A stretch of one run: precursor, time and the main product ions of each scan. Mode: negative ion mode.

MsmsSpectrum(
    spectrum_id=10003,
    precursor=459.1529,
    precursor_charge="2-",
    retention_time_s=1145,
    mz_array=np.array([60.577,219.334,245.091,459.153]),
    intensity_array=np.array([0.034,0.107,1.000,0.310])
)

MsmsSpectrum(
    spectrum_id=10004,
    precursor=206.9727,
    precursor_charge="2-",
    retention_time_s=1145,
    mz_array=np.array([75.002,118.992,125.872,127.870,159.860,162.839,162.982,163.846,174.860,206.972]),
    intensity_array=np.array([0.056,0.531,0.181,0.335,0.089,0.135,1.000,0.139,0.057,0.251])
)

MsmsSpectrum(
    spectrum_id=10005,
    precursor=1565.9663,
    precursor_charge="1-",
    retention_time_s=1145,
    mz_array=np.array([301.709,325.584,330.405,358.477,705.780,710.676,714.744,789.447,913.098,1051.770]),
    intensity_array=np.array([0.865,0.353,0.364,0.302,0.335,1.000,0.290,0.312,0.291,0.380])
)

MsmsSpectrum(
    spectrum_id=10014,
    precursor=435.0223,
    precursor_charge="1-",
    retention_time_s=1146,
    mz_array=np.array([60.936,174.956,215.909,215.946,301.704,327.005,347.013,367.019,415.019,435.023]),
    intensity_array=np.array([0.007,0.014,0.022,0.024,0.015,0.028,0.031,0.010,0.027,1.000])
)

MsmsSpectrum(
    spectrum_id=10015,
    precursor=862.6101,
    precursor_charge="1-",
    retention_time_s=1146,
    mz_array=np.array([60.932,60.935,70.949,129.150,144.021,213.014,702.485]),
    intensity_array=np.array([0.661,0.538,0.433,0.368,0.374,1.000,0.613])
)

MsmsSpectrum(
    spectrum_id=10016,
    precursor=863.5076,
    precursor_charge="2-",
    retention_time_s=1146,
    mz_array=np.array([60.636,69.789,118.710,191.482,199.195,201.219,213.014,217.596,386.791,388.731]),
    intensity_array=np.array([0.204,0.135,0.125,0.144,0.146,0.150,0.320,1.000,0.153,0.138])
)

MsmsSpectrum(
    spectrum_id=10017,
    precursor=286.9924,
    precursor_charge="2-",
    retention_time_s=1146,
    mz_array=np.array([60.634,216.989,217.572,217.598,226.993,236.996,245.090,246.997,266.985,286.993]),
    intensity_array=np.array([0.042,0.050,0.052,0.093,0.029,0.058,0.029,0.037,0.167,1.000])
)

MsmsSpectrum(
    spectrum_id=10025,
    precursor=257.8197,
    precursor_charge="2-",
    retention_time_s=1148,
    mz_array=np.array([219.846,221.843]),
    intensity_array=np.array([0.456,1.000])
)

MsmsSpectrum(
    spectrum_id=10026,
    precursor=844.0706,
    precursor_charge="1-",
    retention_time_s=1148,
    mz_array=np.array([219.006,219.030,416.205,421.303]),
    intensity_array=np.array([1.000,0.931,0.438,0.450])
)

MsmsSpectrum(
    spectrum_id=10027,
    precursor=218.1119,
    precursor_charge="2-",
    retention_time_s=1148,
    mz_array=np.array([127.870,128.878,159.860,172.867,174.989,181.897]),
    intensity_array=np.array([1.000,0.064,0.259,0.043,0.036,0.065])
)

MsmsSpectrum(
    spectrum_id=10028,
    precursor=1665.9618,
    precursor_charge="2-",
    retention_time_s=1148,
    mz_array=np.array([215.703,223.514,294.694,301.653,485.017,552.764,702.529,702.654,813.254]),
    intensity_array=np.array([0.508,0.516,0.524,0.841,0.480,0.483,1.000,0.800,0.615])
)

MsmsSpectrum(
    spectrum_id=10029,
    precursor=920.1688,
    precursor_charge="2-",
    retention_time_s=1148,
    mz_array=np.array([64.577,90.555,143.228,196.359,335.750,370.896,702.520]),
    intensity_array=np.array([0.431,0.462,0.442,0.448,0.470,0.513,1.000])
)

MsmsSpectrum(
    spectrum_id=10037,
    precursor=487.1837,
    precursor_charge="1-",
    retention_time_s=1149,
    mz_array=np.array([73.040,85.040,160.052,173.058,215.950,215.976,240.746,259.107,487.184]),
    intensity_array=np.array([0.751,0.063,0.034,0.103,0.058,0.319,0.036,1.000,0.842])
)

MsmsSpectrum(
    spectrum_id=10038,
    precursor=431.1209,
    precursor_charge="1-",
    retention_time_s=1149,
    mz_array=np.array([171.057,173.058,187.098,199.038,219.094,231.009,231.075,390.995,411.006,412.012]),
    intensity_array=np.array([0.069,0.500,0.061,0.653,0.141,0.057,1.000,0.085,0.086,0.049])
)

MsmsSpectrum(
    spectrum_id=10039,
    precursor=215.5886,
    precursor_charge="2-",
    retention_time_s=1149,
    mz_array=np.array([122.893,125.872,126.880,157.863,170.871]),
    intensity_array=np.array([0.030,1.000,0.087,0.271,0.043])
)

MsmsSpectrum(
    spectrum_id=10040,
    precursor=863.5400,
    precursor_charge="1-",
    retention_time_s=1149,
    mz_array=np.array([115.932,145.009,147.846,213.015,219.068,219.094,258.046,533.040,620.016,764.602]),
    intensity_array=np.array([0.211,0.213,0.221,0.603,0.400,1.000,0.249,0.235,0.238,0.263])
)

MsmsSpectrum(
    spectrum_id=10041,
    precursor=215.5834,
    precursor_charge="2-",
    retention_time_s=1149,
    mz_array=np.array([125.872,126.880,157.863,170.871]),
    intensity_array=np.array([1.000,0.091,0.273,0.035])
)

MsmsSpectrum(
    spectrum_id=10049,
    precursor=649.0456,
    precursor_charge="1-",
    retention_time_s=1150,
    mz_array=np.array([177.884,213.015,218.992,347.010,367.018,387.027,435.022,580.044,629.043,649.046]),
    intensity_array=np.array([0.011,0.028,0.035,0.021,0.020,0.030,0.196,0.018,0.031,1.000])
)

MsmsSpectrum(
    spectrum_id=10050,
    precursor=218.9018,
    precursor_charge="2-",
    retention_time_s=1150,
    mz_array=np.array([61.987,127.870,129.867,160.842,172.884,174.989,184.877,198.982,201.834,201.880]),
    intensity_array=np.array([0.610,0.402,0.600,0.500,0.445,1.000,0.419,0.450,0.800,0.360])
)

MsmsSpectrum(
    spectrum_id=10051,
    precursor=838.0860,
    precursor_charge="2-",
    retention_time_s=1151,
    mz_array=np.array([59.278,60.594,68.818,152.889,218.689,256.775,315.417,358.324,712.472,838.079]),
    intensity_array=np.array([0.276,0.395,0.259,0.244,1.000,0.240,0.238,0.247,0.235,0.652])
)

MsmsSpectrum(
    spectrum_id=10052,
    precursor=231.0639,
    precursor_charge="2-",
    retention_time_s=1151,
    mz_array=np.array([127.870,140.960,156.955,159.042,167.067,175.941,181.897,184.950,219.299,231.064]),
    intensity_array=np.array([0.171,0.231,0.261,0.426,0.205,0.172,0.134,1.000,0.109,0.902])
)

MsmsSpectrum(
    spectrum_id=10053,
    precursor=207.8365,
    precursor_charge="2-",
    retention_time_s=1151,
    mz_array=np.array([125.873,127.870,157.863,159.860,162.839,163.847,163.986,207.838]),
    intensity_array=np.array([0.518,1.000,0.121,0.242,0.384,0.380,0.039,0.044])
)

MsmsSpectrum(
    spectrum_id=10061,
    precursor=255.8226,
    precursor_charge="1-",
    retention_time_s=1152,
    mz_array=np.array([219.845]),
    intensity_array=np.array([1.000])
)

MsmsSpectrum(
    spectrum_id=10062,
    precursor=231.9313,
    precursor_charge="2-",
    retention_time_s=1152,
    mz_array=np.array([99.925,115.920,116.928,127.870,142.944,143.952,175.941,181.897,186.935,187.942]),
    intensity_array=np.array([0.704,0.505,0.377,1.000,0.299,0.350,0.855,0.527,0.405,0.454])
)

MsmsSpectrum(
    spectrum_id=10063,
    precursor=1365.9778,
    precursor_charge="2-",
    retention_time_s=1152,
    mz_array=np.array([105.596,217.097,218.752,253.545,297.209,343.718]),
    intensity_array=np.array([0.228,0.216,1.000,0.262,0.212,0.219])
)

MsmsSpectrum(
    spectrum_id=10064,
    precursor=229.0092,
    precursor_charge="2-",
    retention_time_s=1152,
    mz_array=np.array([80.916,100.925,125.872,181.897,182.954,202.887,204.884,209.003,216.406,229.010]),
    intensity_array=np.array([0.298,0.021,0.080,0.088,0.032,0.035,0.028,0.023,0.084,1.000])
)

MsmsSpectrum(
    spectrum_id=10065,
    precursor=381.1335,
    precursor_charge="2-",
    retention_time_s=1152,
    mz_array=np.array([60.709,96.959,154.053,208.075,216.397,240.065,320.997,340.984,360.994,381.134]),
    intensity_array=np.array([0.072,0.048,0.132,0.116,0.317,0.091,0.043,0.070,0.045,1.000])
)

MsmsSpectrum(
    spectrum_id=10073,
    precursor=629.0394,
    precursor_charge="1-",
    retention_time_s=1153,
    mz_array=np.array([178.157,218.988,219.013,249.756,345.232,574.451,609.035,629.040]),
    intensity_array=np.array([0.013,0.019,0.047,0.015,0.014,0.017,0.023,1.000])
)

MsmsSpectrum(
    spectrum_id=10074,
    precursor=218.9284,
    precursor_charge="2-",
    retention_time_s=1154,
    mz_array=np.array([127.869,129.867,160.841,170.987,174.990,175.037,184.876,198.981,201.835,201.880]),
    intensity_array=np.array([0.325,0.774,0.619,0.271,1.000,0.316,0.364,0.288,0.953,0.284])
)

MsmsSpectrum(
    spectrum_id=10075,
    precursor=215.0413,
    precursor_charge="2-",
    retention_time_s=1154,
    mz_array=np.array([122.893,125.872,126.880,157.863,166.992,170.871,182.859,194.987,219.113]),
    intensity_array=np.array([0.037,1.000,0.057,0.273,0.034,0.042,0.095,0.059,0.043])
)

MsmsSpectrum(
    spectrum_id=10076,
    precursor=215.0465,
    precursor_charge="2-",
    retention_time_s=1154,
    mz_array=np.array([78.918,122.893,125.872,126.880,157.863,166.992,170.870,182.859,194.988]),
    intensity_array=np.array([0.033,0.047,1.000,0.067,0.256,0.031,0.035,0.095,0.076])
)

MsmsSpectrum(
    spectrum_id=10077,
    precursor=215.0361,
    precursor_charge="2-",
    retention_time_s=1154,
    mz_array=np.array([122.893,125.872,126.880,157.863,166.992,170.870,182.860,186.898,194.987,219.084]),
    intensity_array=np.array([0.051,1.000,0.062,0.295,0.040,0.040,0.085,0.040,0.066,0.040])
)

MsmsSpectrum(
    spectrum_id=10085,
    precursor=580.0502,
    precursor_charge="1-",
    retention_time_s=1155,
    mz_array=np.array([60.935,347.029,363.151,367.035,435.838,471.029,491.048,559.037,560.047,580.050]),
    intensity_array=np.array([0.020,0.009,0.008,0.097,0.007,0.009,0.012,0.020,0.017,1.000])
)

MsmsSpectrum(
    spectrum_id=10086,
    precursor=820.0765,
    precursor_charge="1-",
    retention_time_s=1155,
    mz_array=np.array([168.190,179.037,219.090,720.239,820.077]),
    intensity_array=np.array([0.157,0.156,0.592,0.199,1.000])
)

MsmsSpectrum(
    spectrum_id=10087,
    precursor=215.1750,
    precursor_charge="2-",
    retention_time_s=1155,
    mz_array=np.array([122.894,125.872,126.880,157.863,166.992,170.871,182.859,194.987,219.110]),
    intensity_array=np.array([0.031,1.000,0.077,0.283,0.031,0.033,0.070,0.040,0.035])
)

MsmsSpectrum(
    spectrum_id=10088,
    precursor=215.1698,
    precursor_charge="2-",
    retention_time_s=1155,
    mz_array=np.array([122.894,125.872,126.880,157.863,170.870,182.860,194.987]),
    intensity_array=np.array([0.037,1.000,0.075,0.290,0.044,0.086,0.039])
)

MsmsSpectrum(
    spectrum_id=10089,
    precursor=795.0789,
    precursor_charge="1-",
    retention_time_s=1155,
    mz_array=np.array([60.932,119.838,213.014,252.027,323.073,411.343,473.289,701.328,701.449,795.080]),
    intensity_array=np.array([0.717,0.261,0.284,0.345,0.272,0.299,0.336,0.337,0.311,1.000])
)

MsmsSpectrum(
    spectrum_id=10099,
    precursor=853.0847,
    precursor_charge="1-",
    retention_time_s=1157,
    mz_array=np.array([60.898,162.931,213.015,215.748,215.774,227.828,354.831,618.360,656.964,853.091]),
    intensity_array=np.array([0.111,0.128,0.197,0.316,1.000,0.133,0.113,0.117,0.123,0.787])
)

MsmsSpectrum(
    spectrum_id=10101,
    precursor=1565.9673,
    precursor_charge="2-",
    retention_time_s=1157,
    mz_array=np.array([180.554,185.189,289.673,301.713,710.647,710.779,767.743,924.184,1039.789,1405.979]),
    intensity_array=np.array([0.497,0.515,0.540,0.876,1.000,0.976,0.526,0.566,0.563,0.590])
)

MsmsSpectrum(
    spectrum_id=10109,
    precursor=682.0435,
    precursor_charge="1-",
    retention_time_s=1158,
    mz_array=np.array([143.011,213.014,215.923,215.950,321.141,407.377,453.034,614.919,650.054,682.044]),
    intensity_array=np.array([0.168,0.371,0.147,0.195,0.038,0.032,1.000,0.035,0.062,0.510])
)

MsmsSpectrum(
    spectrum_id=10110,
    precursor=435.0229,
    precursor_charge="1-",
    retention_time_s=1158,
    mz_array=np.array([174.956,215.906,215.942,301.707,327.005,347.014,367.021,395.008,415.016,435.023]),
    intensity_array=np.array([0.009,0.016,0.026,0.008,0.025,0.022,0.007,0.008,0.022,1.000])
)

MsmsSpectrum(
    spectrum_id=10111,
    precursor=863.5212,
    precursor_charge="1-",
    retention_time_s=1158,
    mz_array=np.array([60.932,60.935,213.015,498.660,678.595,701.646]),
    intensity_array=np.array([0.791,0.580,1.000,0.440,0.525,0.638])
)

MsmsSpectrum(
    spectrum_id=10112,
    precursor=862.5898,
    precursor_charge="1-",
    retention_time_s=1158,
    mz_array=np.array([60.940,101.981,213.014,272.254,697.835,708.518,708.647]),
    intensity_array=np.array([0.809,0.269,0.741,0.277,0.310,1.000,0.368])
)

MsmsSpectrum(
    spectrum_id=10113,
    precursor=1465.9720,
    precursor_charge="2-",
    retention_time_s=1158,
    mz_array=np.array([143.458,188.046,188.665,323.282,484.659,530.512,708.659,1072.599]),
    intensity_array=np.array([0.262,0.233,0.270,0.277,0.265,0.254,1.000,0.319])
)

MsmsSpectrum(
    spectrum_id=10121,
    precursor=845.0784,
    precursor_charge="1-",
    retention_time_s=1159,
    mz_array=np.array([203.179,217.012,255.117,631.336,845.074]),
    intensity_array=np.array([0.127,1.000,0.145,0.148,0.920])
)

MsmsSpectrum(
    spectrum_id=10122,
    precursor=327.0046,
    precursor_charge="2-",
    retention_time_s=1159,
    mz_array=np.array([52.921,89.708,172.577,216.991,217.022,278.987,286.993,301.709,307.000,327.006]),
    intensity_array=np.array([0.017,0.017,0.020,0.035,0.037,0.020,0.073,0.033,0.221,1.000])
)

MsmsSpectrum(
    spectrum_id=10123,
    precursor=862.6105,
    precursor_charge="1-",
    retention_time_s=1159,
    mz_array=np.array([60.935,60.938,117.150,213.013,353.659,577.430,631.607]),
    intensity_array=np.array([0.670,0.644,0.331,1.000,0.377,0.391,0.413])
)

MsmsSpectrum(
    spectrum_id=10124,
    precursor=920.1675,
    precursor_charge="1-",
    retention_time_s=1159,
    mz_array=np.array([142.928,150.268,740.920,920.165]),
    intensity_array=np.array([0.846,0.766,0.857,1.000])
)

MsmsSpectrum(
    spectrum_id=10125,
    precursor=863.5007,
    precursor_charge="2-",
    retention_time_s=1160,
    mz_array=np.array([60.931,60.934,67.963,135.059,140.694,213.014,301.648,443.470,702.334,712.143]),
    intensity_array=np.array([0.566,1.000,0.538,0.533,0.482,0.734,0.964,0.451,0.816,0.471])
)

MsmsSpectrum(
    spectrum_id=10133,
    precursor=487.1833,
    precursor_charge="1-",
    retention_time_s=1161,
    mz_array=np.array([73.040,85.039,123.082,129.029,173.058,215.961,215.986,259.107,487.185]),
    intensity_array=np.array([0.877,0.081,0.042,0.045,0.104,0.361,0.090,1.000,0.713])
)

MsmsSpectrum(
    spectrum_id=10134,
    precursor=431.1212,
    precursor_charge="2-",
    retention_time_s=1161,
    mz_array=np.array([60.751,173.058,199.038,215.935,215.970,231.010,231.075,301.660,390.988,411.005]),
    intensity_array=np.array([0.056,0.445,0.686,0.093,0.196,0.078,1.000,0.100,0.074,0.166])
)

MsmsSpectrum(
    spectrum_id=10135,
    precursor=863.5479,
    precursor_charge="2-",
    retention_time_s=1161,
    mz_array=np.array([60.635,86.328,166.804,213.015,217.586,217.611,285.245,674.268,727.131,729.977]),
    intensity_array=np.array([0.390,0.354,0.301,0.715,0.664,1.000,0.309,0.374,0.358,0.310])
)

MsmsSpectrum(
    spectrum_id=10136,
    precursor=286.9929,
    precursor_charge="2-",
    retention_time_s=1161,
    mz_array=np.array([59.024,60.867,215.236,215.262,216.990,226.992,236.997,247.001,266.984,286.993]),
    intensity_array=np.array([0.055,0.052,0.199,0.141,0.037,0.037,0.038,0.056,0.117,1.000])
)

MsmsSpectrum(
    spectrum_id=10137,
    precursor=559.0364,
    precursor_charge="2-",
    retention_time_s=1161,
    mz_array=np.array([60.864,60.868,148.877,215.230,215.256,237.926,301.709,433.020,519.016,559.036]),
    intensity_array=np.array([0.032,0.027,0.023,0.214,0.067,0.020,0.035,0.020,0.024,1.000])
)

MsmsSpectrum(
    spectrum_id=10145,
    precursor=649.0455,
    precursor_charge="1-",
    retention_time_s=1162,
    mz_array=np.array([213.014,310.946,347.013,387.023,435.023,541.022,563.821,580.052,629.049,649.046]),
    intensity_array=np.array([0.027,0.016,0.035,0.019,0.199,0.014,0.013,0.029,0.026,1.000])
)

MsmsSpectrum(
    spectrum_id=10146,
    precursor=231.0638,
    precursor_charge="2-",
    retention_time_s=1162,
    mz_array=np.array([99.925,127.869,140.960,156.955,159.042,167.067,175.942,181.897,184.950,231.064]),
    intensity_array=np.array([0.105,0.134,0.219,0.231,0.350,0.209,0.120,0.104,1.000,0.813])
)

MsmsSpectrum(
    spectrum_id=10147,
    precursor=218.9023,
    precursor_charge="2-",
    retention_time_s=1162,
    mz_array=np.array([61.987,129.866,160.842,174.989,184.877,198.982,199.000,201.835,201.879,217.375]),
    intensity_array=np.array([0.385,0.641,0.636,1.000,0.372,0.363,0.374,0.899,0.405,0.778])
)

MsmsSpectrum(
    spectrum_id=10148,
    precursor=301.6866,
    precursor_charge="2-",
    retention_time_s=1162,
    mz_array=np.array([58.240,60.618,112.985,218.043,221.843,223.841,248.867,262.882,263.889,265.887]),
    intensity_array=np.array([0.144,0.171,0.146,0.797,0.531,0.246,0.152,0.283,1.000,0.548])
)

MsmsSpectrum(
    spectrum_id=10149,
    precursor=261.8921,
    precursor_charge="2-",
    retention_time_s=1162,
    mz_array=np.array([160.842,218.027,219.846,223.839,224.909,228.903,242.919,246.870,261.893,279.857]),
    intensity_array=np.array([0.143,0.144,1.000,0.548,0.111,0.216,0.186,0.385,0.510,0.179])
)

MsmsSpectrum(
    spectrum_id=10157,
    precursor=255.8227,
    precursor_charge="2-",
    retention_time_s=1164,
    mz_array=np.array([219.845]),
    intensity_array=np.array([1.000])
)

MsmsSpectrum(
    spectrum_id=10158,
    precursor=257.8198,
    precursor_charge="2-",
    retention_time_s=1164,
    mz_array=np.array([219.846,221.843]),
    intensity_array=np.array([0.475,1.000])
)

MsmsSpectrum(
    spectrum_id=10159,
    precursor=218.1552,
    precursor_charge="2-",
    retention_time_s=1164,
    mz_array=np.array([127.870,128.878,159.860,172.867,174.989,181.897,216.404]),
    intensity_array=np.array([1.000,0.070,0.245,0.032,0.041,0.056,0.079])
)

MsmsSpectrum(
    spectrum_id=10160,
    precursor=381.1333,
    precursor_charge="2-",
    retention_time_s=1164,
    mz_array=np.array([60.575,96.959,154.053,184.243,208.075,219.325,240.066,340.985,360.997,381.134]),
    intensity_array=np.array([0.046,0.045,0.124,0.033,0.099,0.134,0.107,0.064,0.048,1.000])
)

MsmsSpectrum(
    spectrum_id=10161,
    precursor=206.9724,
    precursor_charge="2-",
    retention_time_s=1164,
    mz_array=np.array([75.002,118.992,125.872,127.869,157.862,159.860,162.838,162.982,163.846,206.972]),
    intensity_array=np.array([0.059,0.526,0.214,0.386,0.058,0.098,0.152,1.000,0.176,0.271])
)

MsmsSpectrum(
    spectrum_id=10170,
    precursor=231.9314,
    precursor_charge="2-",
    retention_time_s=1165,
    mz_array=np.array([99.925,115.920,116.928,127.870,142.944,143.951,175.941,181.897,186.934,187.942]),
    intensity_array=np.array([0.682,0.468,0.395,1.000,0.340,0.435,0.851,0.621,0.341,0.608])
)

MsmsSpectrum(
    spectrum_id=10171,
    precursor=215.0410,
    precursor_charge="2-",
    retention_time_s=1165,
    mz_array=np.array([122.894,125.872,126.880,157.863,166.992,170.871,182.859,194.988,219.101]),
    intensity_array=np.array([0.043,1.000,0.083,0.274,0.043,0.046,0.087,0.063,0.044])
)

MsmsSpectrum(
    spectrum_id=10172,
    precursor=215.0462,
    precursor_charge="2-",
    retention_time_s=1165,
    mz_array=np.array([122.893,125.872,126.880,157.863,166.993,170.871,182.859,186.898,194.987,219.113]),
    intensity_array=np.array([0.046,1.000,0.066,0.257,0.039,0.054,0.084,0.036,0.064,0.035])
)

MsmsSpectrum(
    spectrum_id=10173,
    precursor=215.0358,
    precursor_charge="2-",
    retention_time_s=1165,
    mz_array=np.array([122.894,125.872,126.880,157.863,170.871,182.860,186.898,194.988,219.085]),
    intensity_array=np.array([0.041,1.000,0.070,0.244,0.035,0.087,0.033,0.052,0.039])
)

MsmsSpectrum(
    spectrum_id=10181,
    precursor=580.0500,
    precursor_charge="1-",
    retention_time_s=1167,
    mz_array=np.array([60.935,110.140,367.036,473.154,491.045,559.037,560.044,580.050]),
    intensity_array=np.array([0.011,0.007,0.090,0.007,0.013,0.021,0.027,1.000])
)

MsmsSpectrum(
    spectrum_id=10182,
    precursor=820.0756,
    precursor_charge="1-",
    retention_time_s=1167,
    mz_array=np.array([219.105,262.169,263.917,820.074]),
    intensity_array=np.array([0.476,0.120,0.112,1.000])
)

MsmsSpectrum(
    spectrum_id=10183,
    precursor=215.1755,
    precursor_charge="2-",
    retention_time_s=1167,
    mz_array=np.array([122.894,125.872,126.880,157.863,170.870,182.859,194.987]),
    intensity_array=np.array([0.041,1.000,0.079,0.268,0.037,0.061,0.044])
)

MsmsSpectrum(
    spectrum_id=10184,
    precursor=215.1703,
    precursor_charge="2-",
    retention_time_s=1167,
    mz_array=np.array([122.893,125.873,126.880,157.863,166.992,170.871,182.860,194.989]),
    intensity_array=np.array([0.039,1.000,0.079,0.294,0.032,0.037,0.053,0.037])
)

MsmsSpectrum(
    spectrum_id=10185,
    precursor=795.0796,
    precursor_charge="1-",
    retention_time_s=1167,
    mz_array=np.array([60.932,297.941,702.019,795.075]),
    intensity_array=np.array([0.693,0.282,0.409,1.000])
)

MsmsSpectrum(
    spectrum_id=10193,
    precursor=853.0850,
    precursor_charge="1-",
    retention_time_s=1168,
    mz_array=np.array([213.014,215.754,215.780,340.259,375.842,853.089]),
    intensity_array=np.array([0.177,0.704,0.633,0.109,0.159,1.000])
)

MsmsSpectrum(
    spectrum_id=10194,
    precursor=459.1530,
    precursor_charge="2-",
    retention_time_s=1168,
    mz_array=np.array([218.079,245.091,459.155]),
    intensity_array=np.array([0.121,1.000,0.273])
)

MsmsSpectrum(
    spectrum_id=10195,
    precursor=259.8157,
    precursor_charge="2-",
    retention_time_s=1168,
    mz_array=np.array([219.008,221.843,223.839,259.816]),
    intensity_array=np.array([0.042,1.000,0.645,0.032])
)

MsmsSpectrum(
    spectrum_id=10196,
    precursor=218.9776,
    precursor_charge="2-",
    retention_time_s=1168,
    mz_array=np.array([127.869,128.870,129.867,160.842,174.990,184.876,198.981,201.835,201.878,202.888]),
    intensity_array=np.array([0.352,0.323,0.895,0.726,0.955,0.382,0.467,1.000,0.340,0.337])
)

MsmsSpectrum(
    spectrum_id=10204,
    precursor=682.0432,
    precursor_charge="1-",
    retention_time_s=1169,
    mz_array=np.array([143.010,213.014,215.922,215.948,229.009,453.034,650.053,682.044]),
    intensity_array=np.array([0.149,0.306,0.103,0.189,0.041,1.000,0.115,0.775])
)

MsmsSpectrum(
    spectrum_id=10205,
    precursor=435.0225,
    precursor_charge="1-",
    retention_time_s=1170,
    mz_array=np.array([60.941,174.955,221.946,264.757,327.007,347.011,367.020,395.009,415.019,435.023]),
    intensity_array=np.array([0.013,0.008,0.006,0.005,0.022,0.026,0.007,0.007,0.024,1.000])
)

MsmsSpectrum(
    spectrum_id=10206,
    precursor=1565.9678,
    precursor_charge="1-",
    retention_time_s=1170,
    mz_array=np.array([110.227,145.182,219.313,274.765,347.790,783.780]),
    intensity_array=np.array([0.269,0.229,1.000,0.214,0.218,0.264])
)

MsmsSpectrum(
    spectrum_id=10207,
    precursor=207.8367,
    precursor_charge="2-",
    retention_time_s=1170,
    mz_array=np.array([125.872,127.869,157.862,159.860,162.839,163.847,163.985,207.839]),
    intensity_array=np.array([0.500,1.000,0.119,0.244,0.396,0.387,0.037,0.045])
)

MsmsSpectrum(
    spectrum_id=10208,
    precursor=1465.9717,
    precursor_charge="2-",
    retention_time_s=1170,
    mz_array=np.array([116.806,231.286,330.619,338.306,504.082,589.146,610.900,709.147,1218.861]),
    intensity_array=np.array([0.299,0.268,0.277,0.286,0.292,0.299,0.317,1.000,0.307])
)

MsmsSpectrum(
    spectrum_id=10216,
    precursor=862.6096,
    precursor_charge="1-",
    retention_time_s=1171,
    mz_array=np.array([60.934,66.934,213.015,253.166,431.491,432.387,617.497,702.366]),
    intensity_array=np.array([0.939,0.388,1.000,0.417,0.423,0.425,0.460,0.539])
)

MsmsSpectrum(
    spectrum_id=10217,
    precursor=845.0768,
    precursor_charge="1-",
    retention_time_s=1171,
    mz_array=np.array([60.942,81.881,110.111,258.868,310.986,461.478,542.103,712.404,712.543,845.076]),
    intensity_array=np.array([0.810,0.303,0.311,0.340,0.422,0.318,0.303,0.592,0.657,1.000])
)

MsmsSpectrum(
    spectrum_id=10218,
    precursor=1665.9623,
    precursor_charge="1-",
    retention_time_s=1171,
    mz_array=np.array([134.905,166.701,204.766,219.000,442.308,512.473,583.503,897.050,990.344,1431.998]),
    intensity_array=np.array([0.217,0.200,0.201,1.000,0.218,0.197,0.208,0.213,0.222,0.285])
)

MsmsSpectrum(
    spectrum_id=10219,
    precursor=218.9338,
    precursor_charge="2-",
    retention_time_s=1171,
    mz_array=np.array([61.987,127.869,129.866,160.842,172.883,174.989,198.982,201.835,201.879,202.887]),
    intensity_array=np.array([0.333,0.339,0.695,0.677,0.296,1.000,0.362,0.798,0.332,0.336])
)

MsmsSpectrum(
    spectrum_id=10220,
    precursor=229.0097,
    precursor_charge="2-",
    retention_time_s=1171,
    mz_array=np.array([80.916,125.873,157.863,181.897,182.954,202.888,204.884,209.003,218.736,229.010]),
    intensity_array=np.array([0.282,0.076,0.026,0.086,0.031,0.041,0.031,0.031,0.037,1.000])
)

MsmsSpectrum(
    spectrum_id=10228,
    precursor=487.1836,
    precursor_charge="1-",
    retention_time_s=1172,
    mz_array=np.array([73.040,85.040,96.961,160.843,173.058,215.962,259.107,406.995,445.381,487.183]),
    intensity_array=np.array([0.728,0.054,0.031,0.049,0.094,0.328,1.000,0.039,0.034,0.531])
)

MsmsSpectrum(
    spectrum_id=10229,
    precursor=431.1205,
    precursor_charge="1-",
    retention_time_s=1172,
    mz_array=np.array([171.055,173.058,199.037,215.938,215.972,231.010,231.075,390.998,411.006,431.116]),
    intensity_array=np.array([0.067,0.448,0.647,0.089,0.172,0.061,1.000,0.073,0.123,0.189])
)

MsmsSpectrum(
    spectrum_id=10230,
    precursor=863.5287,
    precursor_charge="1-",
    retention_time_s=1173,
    mz_array=np.array([151.833,159.015,213.015,219.090,295.850,348.068,741.505,792.493]),
    intensity_array=np.array([0.239,0.248,0.402,1.000,0.234,0.197,0.234,0.262])
)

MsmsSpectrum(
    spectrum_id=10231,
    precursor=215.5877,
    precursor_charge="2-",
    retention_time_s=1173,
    mz_array=np.array([125.872,126.880,157.863,170.870]),
    intensity_array=np.array([1.000,0.072,0.294,0.043])
)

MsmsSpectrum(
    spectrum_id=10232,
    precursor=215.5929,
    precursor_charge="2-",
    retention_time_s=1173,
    mz_array=np.array([125.872,126.880,157.863,170.871]),
    intensity_array=np.array([1.000,0.081,0.257,0.038])
)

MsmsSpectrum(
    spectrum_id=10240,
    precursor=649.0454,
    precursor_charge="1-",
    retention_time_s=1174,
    mz_array=np.array([213.015,215.239,215.265,347.013,367.015,387.027,435.022,521.025,629.046,649.047]),
    intensity_array=np.array([0.031,0.108,0.065,0.020,0.019,0.020,0.214,0.017,0.028,1.000])
)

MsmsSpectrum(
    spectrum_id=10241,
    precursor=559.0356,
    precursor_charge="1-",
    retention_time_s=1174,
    mz_array=np.array([60.936,215.186,215.212,215.248,249.132,301.704,526.794,559.036]),
    intensity_array=np.array([0.028,0.027,0.050,0.134,0.015,0.039,0.016,1.000])
)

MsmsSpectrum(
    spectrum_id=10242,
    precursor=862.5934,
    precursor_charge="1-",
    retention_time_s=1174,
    mz_array=np.array([60.084,123.024,213.015,218.989,219.015,223.809,233.774,238.190,450.243,490.452]),
    intensity_array=np.array([0.308,0.309,0.654,0.695,1.000,0.314,0.330,0.373,0.361,0.310])
)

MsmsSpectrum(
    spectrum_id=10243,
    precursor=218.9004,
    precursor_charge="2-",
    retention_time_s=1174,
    mz_array=np.array([61.987,127.869,129.867,160.842,174.990,175.037,198.982,198.999,201.835,202.887]),
    intensity_array=np.array([0.314,0.384,0.765,0.478,1.000,0.300,0.389,0.386,0.800,0.312])
)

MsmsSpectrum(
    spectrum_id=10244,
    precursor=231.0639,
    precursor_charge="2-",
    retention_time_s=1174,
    mz_array=np.array([99.925,127.870,140.960,156.955,159.042,167.067,175.941,184.950,218.682,231.064]),
    intensity_array=np.array([0.107,0.159,0.221,0.252,0.348,0.232,0.118,1.000,0.107,0.827])
)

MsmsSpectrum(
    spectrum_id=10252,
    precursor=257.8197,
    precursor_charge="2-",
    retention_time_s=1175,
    mz_array=np.array([219.846,221.843]),
    intensity_array=np.array([0.459,1.000])
)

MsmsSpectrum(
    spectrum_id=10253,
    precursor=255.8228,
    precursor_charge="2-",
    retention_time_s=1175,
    mz_array=np.array([219.846]),
    intensity_array=np.array([1.000])
)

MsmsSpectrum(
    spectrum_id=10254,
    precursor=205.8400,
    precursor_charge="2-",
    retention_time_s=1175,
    mz_array=np.array([125.872,157.863,160.842,161.849,162.982,205.840]),
    intensity_array=np.array([1.000,0.251,0.287,0.285,0.033,0.038])
)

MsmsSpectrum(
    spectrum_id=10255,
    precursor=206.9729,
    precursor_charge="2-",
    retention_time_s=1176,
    mz_array=np.array([75.002,118.992,125.872,127.870,157.863,159.860,162.839,162.982,163.847,206.972]),
    intensity_array=np.array([0.057,0.498,0.233,0.403,0.047,0.103,0.153,1.000,0.171,0.268])
)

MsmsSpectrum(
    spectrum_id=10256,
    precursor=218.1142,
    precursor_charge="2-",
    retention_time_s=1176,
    mz_array=np.array([127.870,128.878,159.860,172.868,174.989,181.898]),
    intensity_array=np.array([1.000,0.081,0.274,0.041,0.034,0.056])
)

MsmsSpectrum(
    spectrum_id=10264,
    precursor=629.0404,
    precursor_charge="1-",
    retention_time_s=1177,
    mz_array=np.array([66.901,71.021,152.108,350.691,609.040,629.039]),
    intensity_array=np.array([0.015,0.013,0.013,0.014,0.026,1.000])
)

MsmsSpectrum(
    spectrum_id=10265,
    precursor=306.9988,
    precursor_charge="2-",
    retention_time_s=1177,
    mz_array=np.array([60.581,214.926,219.091,219.117,240.990,247.001,266.987,286.993,299.428,307.000]),
    intensity_array=np.array([0.040,0.036,0.043,0.078,0.044,0.025,0.049,0.284,0.025,1.000])
)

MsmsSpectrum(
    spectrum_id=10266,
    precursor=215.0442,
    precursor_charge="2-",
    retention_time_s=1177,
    mz_array=np.array([122.893,125.872,126.880,157.863,166.992,170.871,182.860,194.987,219.119]),
    intensity_array=np.array([0.047,1.000,0.078,0.269,0.042,0.041,0.086,0.053,0.031])
)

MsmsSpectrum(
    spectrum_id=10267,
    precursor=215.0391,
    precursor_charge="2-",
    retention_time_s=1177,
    mz_array=np.array([122.894,125.872,126.880,157.863,166.992,170.870,182.860,186.897,194.987,219.103]),
    intensity_array=np.array([0.044,1.000,0.065,0.272,0.036,0.032,0.078,0.033,0.059,0.042])
)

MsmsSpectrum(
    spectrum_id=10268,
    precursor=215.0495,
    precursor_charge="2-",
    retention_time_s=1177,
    mz_array=np.array([122.893,125.872,126.880,157.862,166.993,170.871,182.859,186.897,194.987,219.089]),
    intensity_array=np.array([0.051,1.000,0.059,0.285,0.040,0.043,0.078,0.033,0.069,0.046])
)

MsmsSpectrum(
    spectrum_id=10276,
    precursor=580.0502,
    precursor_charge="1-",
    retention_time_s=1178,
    mz_array=np.array([60.936,299.030,314.116,367.036,449.949,491.050,559.036,560.044,570.793,580.050]),
    intensity_array=np.array([0.012,0.006,0.007,0.078,0.007,0.011,0.015,0.017,0.007,1.000])
)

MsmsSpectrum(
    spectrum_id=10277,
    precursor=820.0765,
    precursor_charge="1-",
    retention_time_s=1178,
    mz_array=np.array([61.991,171.054,219.090,219.115,646.987,708.120,820.078]),
    intensity_array=np.array([0.136,0.145,0.393,0.234,0.142,0.126,1.000])
)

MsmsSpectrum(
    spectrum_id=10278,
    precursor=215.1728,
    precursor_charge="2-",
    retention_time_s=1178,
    mz_array=np.array([122.894,125.872,126.880,157.863,170.871,182.859,194.987,219.096]),
    intensity_array=np.array([0.038,1.000,0.066,0.274,0.040,0.065,0.031,0.032])
)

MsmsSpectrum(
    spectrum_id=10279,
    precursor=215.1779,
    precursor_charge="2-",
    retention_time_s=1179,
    mz_array=np.array([122.894,125.873,126.880,157.863,170.870,182.860,194.987]),
    intensity_array=np.array([0.038,1.000,0.063,0.282,0.036,0.054,0.036])
)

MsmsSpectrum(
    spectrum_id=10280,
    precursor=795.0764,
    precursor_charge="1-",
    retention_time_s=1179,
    mz_array=np.array([60.930,60.933,126.864,168.949,381.989,701.465,795.079]),
    intensity_array=np.array([0.576,0.285,0.256,0.248,0.260,0.304,1.000])
)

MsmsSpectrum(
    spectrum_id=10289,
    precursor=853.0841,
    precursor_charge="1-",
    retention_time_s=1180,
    mz_array=np.array([133.934,213.014,215.762,853.086]),
    intensity_array=np.array([0.093,0.135,1.000,0.573])
)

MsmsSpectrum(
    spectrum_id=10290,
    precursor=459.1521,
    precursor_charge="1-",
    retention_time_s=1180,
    mz_array=np.array([218.996,245.091,459.153]),
    intensity_array=np.array([0.084,1.000,0.248])
)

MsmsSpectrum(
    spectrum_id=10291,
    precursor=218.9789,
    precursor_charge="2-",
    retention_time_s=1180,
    mz_array=np.array([61.987,127.869,129.867,160.841,174.990,184.876,201.835,201.879,202.886,217.027]),
    intensity_array=np.array([0.325,0.429,0.614,0.600,0.899,0.326,1.000,0.345,0.333,0.752])
)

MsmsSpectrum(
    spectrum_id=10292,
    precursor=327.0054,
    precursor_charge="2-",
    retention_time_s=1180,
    mz_array=np.array([60.663,152.895,191.788,217.016,240.991,248.763,286.991,301.746,307.000,327.006]),
    intensity_array=np.array([0.029,0.024,0.019,0.132,0.019,0.021,0.084,0.021,0.242,1.000])
)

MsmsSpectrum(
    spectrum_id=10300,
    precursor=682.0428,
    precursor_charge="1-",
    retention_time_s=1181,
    mz_array=np.array([92.995,143.011,148.063,213.014,215.944,229.009,239.012,453.034,650.048,682.041]),
    intensity_array=np.array([0.053,0.202,0.041,0.389,0.377,0.074,0.053,1.000,0.110,0.431])
)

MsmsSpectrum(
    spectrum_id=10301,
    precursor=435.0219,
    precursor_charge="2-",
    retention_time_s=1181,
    mz_array=np.array([60.941,167.289,301.714,307.000,327.007,347.010,367.021,395.004,415.019,435.023]),
    intensity_array=np.array([0.012,0.005,0.009,0.007,0.025,0.030,0.006,0.006,0.028,1.000])
)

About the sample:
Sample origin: Danio rerio
Mass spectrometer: Thermo Q Exactive HF-X Orbitrap
Study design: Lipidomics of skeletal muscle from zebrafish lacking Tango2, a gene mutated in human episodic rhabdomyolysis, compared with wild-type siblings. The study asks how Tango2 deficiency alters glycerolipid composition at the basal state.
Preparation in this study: Whole zebrafish (4 weeks) homogenized in MTBE/methanol/water; upper phase dried, reconstituted in IPA. Reversed-phase C18 UPLC, Q Exactive, positive/negative switching, data-dependent MS/MS; LipidSearch.
This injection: genotype: tango2 mutant; material: muscle; method: reversed phase C18, positive/negative switching, lipidomics; time: 4 weeks
Dataset: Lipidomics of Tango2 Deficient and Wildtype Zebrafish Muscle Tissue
